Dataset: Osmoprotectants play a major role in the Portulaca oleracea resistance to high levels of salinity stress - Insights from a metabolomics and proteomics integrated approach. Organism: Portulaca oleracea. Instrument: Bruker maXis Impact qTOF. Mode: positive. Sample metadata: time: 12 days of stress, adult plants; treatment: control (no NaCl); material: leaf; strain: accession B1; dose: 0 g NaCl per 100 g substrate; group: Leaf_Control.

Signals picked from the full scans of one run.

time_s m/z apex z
647 739.874 1.0e3 -
648 1071.771 9.6e2 -
648 1012.727 8.5e2 -
649 951.776 8.1e2 -
649 954.687 9.5e2 -
649 720.192 9.2e2 -
650 816.928 1.1e3 -
650 758.554 9.5e2 -
651 838.601 1.3e3 -
651 353.267 1.2e3 -
651 681.496 1.0e3 -
651 1013.229 9.8e2 -
651 409.384 1.9e3 -
651 433.333 9.3e2 -
651 1041.751 8.8e2 -
651 371.103 8.7e2 -
652 410.388 1.2e3 -
652 397.272 1.1e3 -
652 777.899 9.2e2 -
652 468.390 8.4e2 -
652 406.331 8.1e2 -
652 299.259 1.0e3 -
653 854.637 2.1e3 -
653 354.285 9.9e2 -
653 654.333 9.4e2 -
653 511.474 8.6e2 -
653 874.970 8.2e2 -
654 739.873 9.6e2 -
655 322.915 9.1e2 -
655 839.665 8.8e2 -
655 549.408 1.1e3 -
655 955.188 9.4e2 -
656 855.631 1.3e3 -
656 700.509 1.0e3 -
656 531.853 9.2e2 -
656 438.379 9.0e2 -
656 894.319 8.0e2 3
656 874.970 8.2e2 -
657 359.317 1.1e3 -
657 809.580 1.0e3 -
657 526.429 8.7e2 -
658 378.901 9.0e2 -
658 1012.727 8.2e2 -
658 780.558 1.0e3 -
658 930.851 9.4e2 -
658 751.537 8.2e2 -
659 388.255 1.0e3 -
659 315.157 9.3e2 -
659 344.229 1.1e3 -
660 453.787 1.6e3 -
660 495.833 1.5e3 -
660 471.871 1.2e3 -
660 336.931 1.1e3 -
660 797.581 9.3e2 -
660 512.418 8.4e2 -
660 393.297 1.4e3 -
661 778.568 9.0e2 -
662 836.276 9.9e2 -
662 664.465 8.9e2 -
662 386.400 1.2e3 -
662 315.157 1.1e3 -
662 308.195 8.4e2 -
663 720.528 8.8e2 -
663 300.930 8.4e2 -
663 410.387 9.2e2 -
663 1013.229 8.6e2 -
664 836.610 1.1e3 -
664 758.885 9.9e2 -
665 719.858 1.2e3 -
665 863.676 1.1e3 -
665 758.552 1.1e3 -
665 1042.249 8.5e2 -
666 805.591 8.4e2 -
666 486.308 1.1e3 -
666 838.601 1.1e3 -
666 913.667 1.0e3 -
666 925.665 9.6e2 -
666 879.650 8.6e2 -
666 700.510 8.0e2 -
667 363.312 9.3e2 -
667 880.652 9.2e2 -
667 485.815 1.3e3 -
667 778.234 9.6e2 -
667 571.391 8.3e2 -
668 901.747 1.7e3 -
668 894.318 8.6e2 -
669 728.584 1.5e3 -
670 984.206 9.2e2 -
670 954.686 8.7e2 1
670 722.516 8.6e2 -
671 758.886 8.3e2 -
671 378.901 8.2e2 -
671 541.496 1.1e3 -
671 308.194 8.8e2 -
673 700.844 1.1e3 -
673 654.334 8.8e2 -
673 810.082 1.1e3 -
673 424.364 8.6e2 -
674 711.607 1.3e3 -
674 797.581 1.2e3 3
674 397.273 8.2e2 -
675 367.114 8.9e2 -
675 360.324 9.2e2 -
676 297.243 9.5e2 -
676 550.630 1.2e3 -
676 758.554 9.5e2 -
676 681.161 8.8e2 -
676 623.031 8.5e2 -
676 777.896 8.4e2 -
677 727.581 1.9e3 -
677 557.470 1.1e3 -
677 299.259 8.7e2 -
677 709.554 1.0e3 -
678 778.234 8.8e2 -
678 325.201 8.2e2 -
678 671.600 8.0e2 -
679 955.185 1.0e3 -
679 468.389 8.7e2 -
679 839.104 8.2e2 -
679 797.246 1.3e3 3
679 722.518 9.0e2 -
680 720.192 1.2e3 -
680 983.708 9.0e2 -
680 433.333 9.3e2 -
681 758.887 1.1e3 -
681 1013.228 8.9e2 -
681 438.380 8.4e2 -
682 897.146 1.0e3 -
682 424.898 9.0e2 -
682 353.267 8.8e2 -
682 310.203 8.2e2 -
682 300.896 1.3e3 -
682 315.156 9.5e2 -
683 549.409 8.1e2 -
685 371.229 9.9e2 -
685 468.391 9.8e2 -
686 344.229 1.3e3 -
687 324.153 1.1e3 -
687 345.135 1.1e3 -
687 719.858 1.0e3 3
687 700.844 8.8e2 -
688 505.853 9.8e2 -
688 797.581 8.9e2 -
689 359.317 1.0e3 -
689 926.166 1.2e3 -
689 855.622 9.3e2 3
689 875.308 9.2e2 -
689 1013.227 9.2e2 -
690 867.619 9.7e2 2
690 836.277 8.0e2 -
691 818.779 8.1e2 -
691 388.256 9.2e2 -
691 693.639 8.8e2 -
692 433.332 9.9e2 -
692 430.914 8.1e2 -
692 712.609 8.6e2 -
693 780.631 1.6e3 -
693 797.583 8.6e2 -
694 461.364 1.1e3 -
694 308.194 8.4e2 -
695 723.020 1.0e3 -
695 549.407 1.0e3 -
695 410.388 8.0e2 -
696 296.332 9.9e2 -
696 353.268 9.0e2 -
696 664.465 8.7e2 -
696 855.623 8.3e2 -
696 816.929 1.3e3 -
696 897.144 9.1e2 -
697 482.406 1.2e3 -
697 777.899 9.7e2 -
697 700.512 9.0e2 -
698 781.635 1.4e3 -
699 547.472 1.3e3 -
699 367.114 9.3e2 -
699 700.843 1.2e3 -
699 797.917 1.0e3 -
699 722.517 9.6e2 -
699 505.855 9.2e2 -
699 787.583 8.7e2 -
700 362.927 2.0e3 -
700 1012.732 9.5e2 -
700 550.631 9.1e2 -
701 780.559 1.0e3 -
701 1013.228 8.7e2 -
701 315.157 8.1e2 -
702 489.808 1.4e3 -
703 867.624 1.2e3 1
703 424.897 1.1e3 -
703 681.496 1.1e3 -
703 983.708 1.0e3 -
703 468.390 9.6e2 -
704 954.687 1.1e3 -
704 1031.785 1.0e3 -
704 781.058 8.0e2 -
705 1015.811 9.4e2 -
706 491.424 1.3e3 -
706 955.186 1.0e3 -
706 486.307 9.2e2 -
706 896.644 9.1e2 -
706 438.380 8.1e2 -
707 476.454 1.4e3 -
707 706.652 1.3e3 -
707 700.510 1.0e3 -
707 475.450 2.1e3 -
707 393.447 1.7e3 -
707 1010.857 1.4e3 1
707 453.468 1.2e3 -
707 778.234 1.1e3 -
707 454.470 8.8e2 -
708 549.409 8.9e2 -
708 868.124 8.2e2 -
709 993.846 8.7e2 -
709 315.157 8.0e2 -
709 471.498 1.2e3 -
710 371.102 9.4e2 -
710 1012.729 1.0e3 -
710 397.273 8.4e2 -
711 809.581 9.6e2 -
712 836.610 9.3e2 -
712 752.040 9.2e2 -
712 797.581 9.8e2 -
713 642.805 9.3e2 -
713 623.033 8.8e2 -
713 664.468 9.2e2 -
714 531.854 1.6e3 -
715 780.559 9.7e2 -
715 1015.808 8.4e2 -
716 367.114 8.9e2 -
716 896.644 8.8e2 2
716 739.540 1.3e3 3
716 700.846 8.3e2 -
716 781.063 8.0e2 -
717 424.898 1.0e3 -
717 353.267 9.1e2 -
717 297.243 9.1e2 -
720 438.381 1.1e3 -
720 388.256 1.3e3 -
721 700.845 9.8e2 -
721 1071.274 8.4e2 -
722 758.887 1.3e3 -
722 871.995 9.3e2 -
722 874.971 1.0e3 3
722 550.630 9.1e2 -
722 925.666 8.4e2 -
722 531.855 8.1e2 -
723 509.850 1.1e3 -
723 353.267 9.6e2 -
723 315.158 8.9e2 -
724 486.308 8.8e2 -
724 739.205 8.3e2 -
724 872.329 1.2e3 -
725 681.495 9.1e2 -
725 897.144 8.5e2 -
725 789.588 1.1e3 -
725 871.332 9.0e2 -
725 954.687 8.2e2 2
726 871.887 1.0e3 -
726 984.208 9.9e2 -
726 371.230 9.6e2 -
726 758.224 9.1e2 -
726 720.192 9.7e2 -
726 430.914 9.1e2 -
727 750.629 1.2e3 -
727 816.928 9.0e2 -
727 410.386 8.2e2 -
728 766.651 9.5e2 -
729 911.536 1.2e3 -
729 406.332 9.9e2 -
729 872.319 9.8e2 -
729 378.901 8.7e2 -
730 509.850 9.6e2 -
730 549.407 8.5e2 -
730 315.157 8.1e2 -
730 489.807 1.6e3 -
731 700.512 1.0e3 -
731 777.901 8.4e2 -
731 926.165 1.4e3 -
732 664.465 9.9e2 -
732 771.607 9.1e2 1
733 739.206 1.4e3 -
733 692.636 1.1e3 -
733 438.381 8.7e2 -
733 719.856 8.6e2 -
733 367.114 9.0e2 -
733 1013.778 8.8e2 -
733 360.324 8.4e2 -
734 299.259 1.0e3 -
734 739.874 9.4e2 -
734 313.273 8.0e2 -
734 660.630 1.1e3 -
734 711.604 9.0e2 -
734 855.961 8.0e2 -
735 749.624 1.7e3 -
735 681.163 9.4e2 -
735 722.517 9.4e2 -
735 868.123 8.9e2 -
735 397.273 8.1e2 -
735 505.856 8.9e2 -
736 984.207 8.6e2 -
736 430.914 8.5e2 -
737 523.864 9.4e2 -
738 299.259 1.1e3 -
739 816.594 9.6e2 -
739 300.931 8.5e2 -
739 782.646 1.8e3 -
739 810.082 8.6e2 -
739 778.233 8.6e2 -
739 896.644 8.4e2 -
740 626.586 8.3e2 -
740 758.223 8.1e2 -
740 797.247 8.6e2 -
741 300.896 1.2e3 -
741 1012.727 9.4e2 2
741 473.829 1.0e3 -
741 780.558 8.4e2 2
742 681.560 9.9e2 -
742 783.650 9.8e2 -
742 836.612 8.1e2 -
742 549.407 1.0e3 -
742 797.914 8.6e2 -
744 339.349 8.1e2 -
744 751.537 8.0e2 -
745 693.496 8.2e2 -
746 327.078 1.1e3 -
746 778.570 9.9e2 -
746 893.735 9.7e2 -
747 353.268 9.2e2 -
747 925.665 8.8e2 -
747 780.561 8.6e2 -
747 838.601 8.2e2 2
747 458.263 8.0e2 -
748 897.688 1.4e3 -
748 664.467 9.5e2 -
748 430.913 8.0e2 -
748 397.272 8.8e2 -
749 345.134 1.5e3 -
749 897.144 1.1e3 -
749 955.187 9.9e2 -
749 424.897 8.9e2 -
749 874.637 8.2e2 -
750 461.364 9.8e2 -
750 344.229 9.8e2 -
750 777.900 8.7e2 -
750 1013.228 8.6e2 -
751 850.618 1.3e3 -
751 430.912 8.2e2 -
752 749.624 9.6e2 -
752 797.244 8.6e2 -
752 371.101 8.0e2 -
753 700.844 9.5e2 -
753 886.617 1.0e3 -
754 850.618 1.3e3 1
754 482.406 1.1e3 -
754 867.624 1.1e3 -
755 308.194 1.0e3 -
755 538.445 8.2e2 -
756 797.582 1.1e3 -
756 583.465 9.6e2 -
756 486.308 8.4e2 -
756 438.380 8.1e2 -
757 719.856 8.7e2 -
757 984.207 1.1e3 -
758 758.887 1.1e3 -
758 865.691 1.5e3 1
758 933.011 8.7e2 -
759 881.665 1.2e3 1
759 739.205 9.0e2 3
759 623.032 9.0e2 -
760 523.865 1.2e3 -
760 722.516 1.0e3 -
760 503.824 8.2e2 -
760 485.812 2.1e3 -
760 487.812 2.0e3 -
760 469.800 2.0e3 -
760 495.834 1.9e3 -
760 488.822 1.9e3 -
760 470.812 1.7e3 -
760 467.802 1.7e3 -
760 336.931 1.5e3 -
760 485.849 1.5e3 -
760 481.819 1.4e3 -
760 322.914 1.3e3 -
760 330.845 1.2e3 -
760 477.824 1.1e3 -
760 896.644 9.4e2 -
760 509.850 9.2e2 -
760 816.595 8.0e2 -
761 297.879 1.4e3 -
761 539.783 9.9e2 -
761 521.773 1.3e3 -
762 817.264 8.4e2 -
763 505.855 1.1e3 -
763 397.384 1.1e3 -
763 998.805 9.3e2 -
763 367.113 8.0e2 -
764 300.896 1.1e3 -
764 983.703 9.7e2 -
764 897.145 9.2e2 -
764 458.263 8.2e2 -
